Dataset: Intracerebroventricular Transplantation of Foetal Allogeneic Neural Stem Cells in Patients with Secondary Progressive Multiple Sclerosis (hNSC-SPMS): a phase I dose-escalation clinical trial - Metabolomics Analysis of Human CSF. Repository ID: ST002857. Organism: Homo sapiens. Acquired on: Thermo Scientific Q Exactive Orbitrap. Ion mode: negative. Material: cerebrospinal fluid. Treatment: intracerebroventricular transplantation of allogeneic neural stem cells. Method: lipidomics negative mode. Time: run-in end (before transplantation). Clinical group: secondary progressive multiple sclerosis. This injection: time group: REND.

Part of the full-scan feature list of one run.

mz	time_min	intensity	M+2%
664.9839	4.34	1.0e4	-
375.0429	4.34	1.0e4	-
605.4467	4.34	8.7e3	-
159.1017	4.34	8.5e3	-
407.2658	4.34	4.6e4	-
155.9102	4.34	1.6e4	-
357.1417	4.34	1.2e4	-
647.1294	4.34	9.6e3	-
500.9778	4.34	9.3e3	-
150.0550	4.34	8.3e3	-
519.2969	4.35	1.9e4	-
365.1645	4.35	1.6e4	-
207.0106	4.35	1.6e4	-
222.6797	4.35	1.4e4	-
188.9713	4.35	1.0e4	-
179.9549	4.36	2.7e4	-
375.2940	4.36	2.3e4	-
365.2189	4.36	1.5e4	-
307.1948	4.36	1.2e4	-
554.3470	4.36	1.1e4	-
503.2025	4.36	1.0e4	-
475.3914	4.36	9.8e3	-
162.8416	4.36	9.1e3	-
176.9495	4.36	8.6e3	-
206.0932	4.37	1.0e4	-
195.9691	4.37	8.8e3	-
449.0983	4.37	7.7e3	-
139.0060	4.38	4.1e4	-
316.9652	4.38	1.0e4	-
501.0885	4.38	7.9e3	-
224.0323	4.38	6.2e4	-
1098.9594	4.38	1.4e4	-
715.0390	4.38	1.1e4	-
245.9839	4.38	9.9e3	-
448.0650	4.38	9.8e3	-
176.9596	4.38	9.2e3	-
265.1483	4.39	6.0e4	-
197.9298	4.39	1.3e4	-
418.9745	4.39	1.0e4	-
161.9128	4.39	9.9e3	-
388.1771	4.39	9.2e3	-
244.1555	4.39	8.9e3	-
126.0548	4.39	8.4e3	-
321.0507	4.39	8.3e3	-
297.1533	4.40	3.9e4	-
391.3060	4.40	1.6e4	-
209.0851	4.40	1.3e4	-
205.0004	4.40	1.1e4	-
394.9611	4.40	1.0e4	-
300.0264	4.40	9.8e3	-
367.3585	4.40	8.8e3	-
572.1125	4.40	1.2e4	-
250.1562	4.40	8.7e3	-
270.2524	4.40	7.8e3	-
135.0472	4.41	1.4e4	-
279.2334	4.41	1.0e4	-
615.2970	4.41	1.0e4	-
164.8386	4.41	9.8e3	-
317.9774	4.41	8.5e3	-
225.1857	4.41	8.3e3	-
245.8949	4.42	6.4e4	-
501.2055	4.42	2.9e4	-
210.9310	4.42	2.3e4	-
247.8925	4.42	1.2e4	-
176.9495	4.42	9.3e3	-
282.2524	4.42	8.6e3	-
205.0900	4.43	1.6e4	-
169.0862	4.43	9.0e3	-
387.0267	4.44	6.2e4	-
567.0067	4.44	2.0e4	-
527.2565	4.44	1.9e4	-
397.2449	4.44	1.9e4	-
218.8762	4.44	1.7e4	-
181.0534	4.44	1.7e4	-
299.2593	4.44	1.6e4	-
441.2537	4.44	1.2e4	-
490.2538	4.44	1.1e4	-
455.2025	4.44	9.1e3	-
160.9730	4.44	8.2e3	-
311.1692	4.44	8.9e4	-
375.1818	4.44	8.7e4	-
198.9072	4.44	3.5e4	-
293.1801	4.44	2.5e4	-
165.0582	4.44	1.5e4	-
200.9042	4.44	1.5e4	-
746.1385	4.44	1.1e4	-
217.8781	4.44	1.0e4	-
536.3814	4.44	9.7e3	-
270.2160	4.44	9.4e3	-
207.1386	4.44	8.8e3	-
284.9910	4.44	8.1e3	-
339.3272	4.44	7.4e3	-
339.2004	4.45	4.9e4	-
463.2347	4.45	2.1e4	-
192.8559	4.45	1.4e4	-
127.0865	4.45	1.0e4	-
720.3477	4.45	8.4e3	-
453.2055	4.46	2.3e4	-
223.3755	4.46	1.3e4	-
152.9356	4.46	1.2e4	-
177.1026	4.46	8.6e3	-
199.0458	4.46	8.5e3	-
412.1619	4.46	3.2e4	-
389.2908	4.46	1.3e4	-
238.9482	4.46	1.1e4	-
762.3951	4.46	1.1e4	-
202.1081	4.46	1.0e4	-
284.1620	4.46	8.0e3	-
277.1846	4.47	9.1e4	-
478.2533	4.47	7.8e4	-
227.1077	4.47	5.4e4	-
438.1773	4.47	1.7e4	-
454.1724	4.47	1.4e4	-
266.1515	4.47	1.3e4	-
481.3022	4.47	8.6e3	-
182.9294	4.48	6.0e4	-
701.3340	4.48	2.1e4	-
519.1038	4.48	1.3e4	-
316.0756	4.48	1.1e4	-
171.0767	4.48	1.1e4	-
664.9842	4.48	1.1e4	-
161.0447	4.48	1.0e4	-
292.0619	4.48	9.6e3	-
534.3545	4.48	8.9e3	-
162.0187	4.48	6.8e3	-
225.9264	4.49	6.3e4	-
421.1874	4.49	6.1e4	-
330.9839	4.49	1.2e4	-
203.9904	4.49	8.4e3	-
145.0859	4.49	6.9e3	-
567.2973	4.49	1.9e4	-
425.2767	4.49	1.3e4	-
715.0392	4.49	8.9e3	-
188.9712	4.49	8.5e3	-
433.1210	4.49	7.9e3	-
509.1192	4.50	9.4e3	-
224.1289	4.50	9.0e3	-
171.0656	4.50	8.6e3	-
291.2004	4.51	6.1e4	-
417.1925	4.51	6.0e4	-
437.2091	4.51	4.0e4	-
191.8576	4.51	1.4e4	-
156.9899	4.51	1.2e4	-
585.2861	4.51	9.3e3	-
183.9302	4.51	8.5e3	-
306.0267	4.51	7.8e3	-
403.0007	4.52	2.3e4	-
422.1915	4.52	1.7e4	-
302.1481	4.52	1.7e4	-
137.0266	4.52	1.6e4	-
320.9981	4.52	1.6e4	-
443.2430	4.52	9.2e3	-
573.1095	4.52	1.6e4	-
289.0322	4.52	1.5e4	-
300.0264	4.52	9.3e3	-
353.2007	4.52	8.8e3	-
301.0241	4.53	1.0e4	-
233.1545	4.53	1.0e4	-
720.3472	4.53	9.5e3	-
743.3809	4.53	9.4e3	-
371.1572	4.54	1.2e4	-
200.1288	4.54	9.3e3	-
144.8653	4.54	7.5e3	-
633.0362	4.54	1.5e4	-
321.0506	4.54	8.5e3	-
395.0691	4.54	7.6e3	-
167.0193	4.54	7.5e3	-
535.4116	4.55	1.5e4	-
154.9328	4.55	8.8e3	-
285.1136	4.55	8.2e3	-
166.0978	4.55	7.6e3	-
201.1128	4.55	7.2e3	-
211.9291	4.56	2.6e4	-
551.0332	4.56	2.5e4	-
273.9790	4.56	1.6e4	-
645.1311	4.56	1.5e4	-
290.9694	4.56	1.5e4	-
177.9811	4.56	1.0e4	-
159.9780	4.56	9.0e3	-
574.1101	4.56	8.9e3	-
418.9744	4.56	7.1e3	-
305.0235	4.57	7.7e4	-
477.2139	4.57	4.1e4	-
216.8803	4.57	3.3e4	-
649.0105	4.57	2.0e4	-
279.1639	4.57	1.3e4	-
414.1588	4.57	1.2e4	-
243.1796	4.57	9.8e3	-
775.3710	4.57	9.4e3	-
172.9934	4.57	9.0e3	-
536.3815	4.57	8.4e3	-
298.1568	4.57	8.3e3	-
225.1858	4.57	7.4e3	-
228.1110	4.58	9.3e3	-
279.2333	4.58	8.9e3	-
257.1761	4.58	7.8e3	-
247.8925	4.58	7.6e3	-
325.1847	4.58	7.9e4	-
301.1449	4.58	7.9e4	-
389.2912	4.58	1.4e4	-
212.9274	4.58	1.3e4	-
659.3236	4.58	9.4e3	-
128.0341	4.58	7.6e3	-
761.3914	4.59	2.1e4	-
447.1346	4.59	2.1e4	-
157.9073	4.59	1.3e4	-
502.2086	4.59	1.0e4	-
388.1772	4.59	9.0e3	-
704.5994	4.59	7.9e3	-
161.0448	4.59	7.7e3	-
240.9249	4.59	7.4e3	-
526.2533	4.60	6.8e4	-
237.9502	4.60	1.8e4	-
168.9133	4.60	1.0e4	-
506.2483	4.60	9.8e3	-
171.0768	4.60	8.0e3	-
126.0548	4.60	7.7e3	-
187.1082	4.60	7.2e3	-
153.0217	4.60	7.0e3	-
454.2090	4.60	6.9e3	-
213.1242	4.60	6.5e3	-
223.3758	4.60	1.6e4	-
391.1921	4.60	1.2e4	-
455.2025	4.60	1.0e4	-
199.0458	4.60	9.9e3	-
195.9691	4.60	9.4e3	-
200.1734	4.60	9.0e3	-
201.3227	4.60	8.3e3	-
217.3366	4.60	8.0e3	-
292.2037	4.61	1.2e4	-
222.6834	4.61	1.1e4	-
509.1192	4.61	9.9e3	-
135.0440	4.61	7.7e3	-
236.9771	4.62	3.1e4	-
183.9302	4.62	8.8e3	-
413.1552	4.63	4.0e4	-
208.9499	4.63	3.2e4	-
489.2497	4.63	2.9e4	-
455.1655	4.63	1.8e4	-
173.8850	4.63	1.0e4	-
159.1018	4.63	9.3e3	-
762.3948	4.63	7.4e3	-
343.1919	4.64	2.3e4	-
189.8610	4.64	2.2e4	-
485.0039	4.64	2.1e4	-
443.2430	4.64	1.3e4	-
582.9810	4.64	1.3e4	-
500.9780	4.64	1.2e4	-
702.3376	4.64	1.0e4	-
164.8386	4.64	8.2e3	-
525.1126	4.64	7.0e3	-
453.1692	4.65	4.6e4	-
469.0298	4.65	3.1e4	-
376.1854	4.65	2.2e4	-
418.1963	4.65	1.9e4	-
719.3448	4.65	1.8e4	-
309.1747	4.65	1.4e4	-
239.1588	4.65	1.3e4	-
316.0753	4.65	8.9e3	-
156.9900	4.65	7.3e3	-
206.9742	4.66	3.6e4	-
263.9502	4.66	2.7e4	-
375.0429	4.66	9.3e3	-
285.2711	4.66	1.0e4	-
282.2523	4.66	1.0e4	-
144.8654	4.66	1.0e4	-
321.0507	4.66	7.7e3	-
359.1505	4.67	1.1e4	-
265.9474	4.67	1.1e4	-
187.1082	4.67	7.7e3	-
222.9520	4.68	3.5e4	-
279.0397	4.69	2.0e4	-
331.9962	4.69	7.4e3	-
192.9581	4.69	9.6e4	-
176.9804	4.69	9.0e4	46
360.9772	4.69	3.2e4	-
194.9552	4.69	3.2e4	-
165.8366	4.69	2.3e4	-
163.8395	4.69	2.2e4	-
190.8586	4.69	2.0e4	-
205.9614	4.69	2.0e4	-
192.9944	4.69	1.6e4	-
320.9548	4.69	1.6e4	-
181.9521	4.69	1.5e4	-
178.9423	4.69	1.3e4	-
162.9645	4.69	1.1e4	-
554.3469	4.69	1.0e4	-
261.0296	4.69	9.5e3	-
221.0670	4.69	9.4e3	-
387.0978	4.69	8.9e3	-
203.9996	4.70	8.6e4	19
344.9995	4.70	8.3e4	16
329.0221	4.70	4.8e4	21
361.9900	4.70	4.3e4	-
334.9705	4.70	3.7e4	60
393.9629	4.70	3.1e4	-
346.0122	4.70	2.5e4	-
377.9677	4.70	2.3e4	-
517.0045	4.70	2.0e4	-
350.9483	4.70	1.9e4	-
341.1095	4.70	1.6e4	-
347.9742	4.70	1.5e4	-
394.9609	4.70	1.3e4	-
220.9958	4.71	7.5e4	-
379.0042	4.71	5.0e4	-
441.0182	4.71	4.9e4	-
157.0348	4.71	4.8e4	-
378.9840	4.71	4.3e4	-
392.9657	4.71	4.2e4	-
377.9856	4.71	3.8e4	-
394.9818	4.71	3.5e4	-
425.0409	4.71	3.2e4	-
194.9814	4.71	3.2e4	-
501.0268	4.71	2.9e4	-
189.0068	4.71	2.6e4	-
222.9769	4.71	2.5e4	-
456.9961	4.71	2.3e4	-
476.9852	4.71	1.9e4	-
247.0138	4.71	1.8e4	-
171.0142	4.71	1.4e4	-
212.9476	4.71	1.4e4	-
427.0028	4.71	1.4e4	-
279.0759	4.71	1.3e4	-
172.9935	4.71	1.3e4	-
258.9842	4.71	1.2e4	-
434.2186	4.71	1.2e4	-
320.9905	4.71	1.1e4	-
362.9725	4.71	9.7e3	-
232.9979	4.71	9.3e3	-
259.1216	4.71	9.2e3	-
354.9294	4.71	8.9e3	-
237.9924	4.72	5.2e4	-
319.0003	4.72	2.5e4	-
284.9910	4.72	2.4e4	-
243.9532	4.72	1.7e4	-
352.9335	4.72	1.5e4	-
301.0244	4.72	1.5e4	-
201.3225	4.72	1.4e4	-
523.0215	4.72	1.2e4	-
317.0043	4.72	1.2e4	-
168.0020	4.72	1.1e4	-
412.9547	4.72	9.3e3	-
365.0322	4.73	6.2e4	-
238.9898	4.73	5.6e4	-
303.0228	4.73	5.4e4	-
381.0105	4.73	4.7e4	-
400.9992	4.73	4.3e4	-
238.9691	4.73	4.2e4	-
178.9501	4.73	3.8e4	-
260.9540	4.73	3.4e4	-
269.0135	4.73	3.3e4	-
318.9944	4.73	3.2e4	-
271.9411	4.73	3.0e4	-
194.9279	4.73	3.0e4	-
161.0097	4.73	2.7e4	-
447.0353	4.73	2.7e4	-
276.9316	4.73	2.6e4	-
254.9488	4.73	2.5e4	-
463.0125	4.73	2.5e4	-
243.0138	4.73	2.1e4	-
172.9573	4.73	2.1e4	-
229.9296	4.73	1.6e4	-
211.9190	4.73	1.5e4	-
222.6794	4.73	1.4e4	-
127.0001	4.73	1.3e4	-
338.9992	4.73	1.2e4	-
160.9730	4.73	1.1e4	-
175.9618	4.73	9.5e3	-
141.0523	4.73	4.8e4	-
316.9792	4.73	4.7e4	-
238.8919	4.73	3.9e4	-
325.0173	4.73	3.6e4	-
200.9447	4.73	3.4e4	-
174.9540	4.73	2.8e4	-
398.9825	4.73	2.7e4	-
317.9766	4.73	2.7e4	-
407.0205	4.73	2.4e4	-
190.9855	4.73	2.3e4	-
223.3759	4.73	2.2e4	-
196.9940	4.73	2.0e4	-
260.8739	4.73	2.0e4	-
524.1125	4.73	1.8e4	-
154.9465	4.73	1.7e4	-
215.0047	4.73	1.5e4	-
480.9858	4.73	1.5e4	-
220.9603	4.73	1.4e4	-
240.9687	4.73	1.3e4	-
156.9801	4.74	2.0e4	-
222.6838	4.74	1.1e4	-
174.9334	4.74	1.0e4	-
159.9748	4.75	3.7e4	-
284.1702	4.75	1.7e4	-
327.1930	4.75	9.0e3	-
201.1128	4.75	7.9e3	-
229.1637	4.75	6.6e3	-
315.1927	4.76	9.5e3	-
143.0816	4.76	8.9e3	-
298.1775	4.76	8.5e3	-
297.1824	4.76	8.5e3	-
171.0658	4.76	8.0e3	-
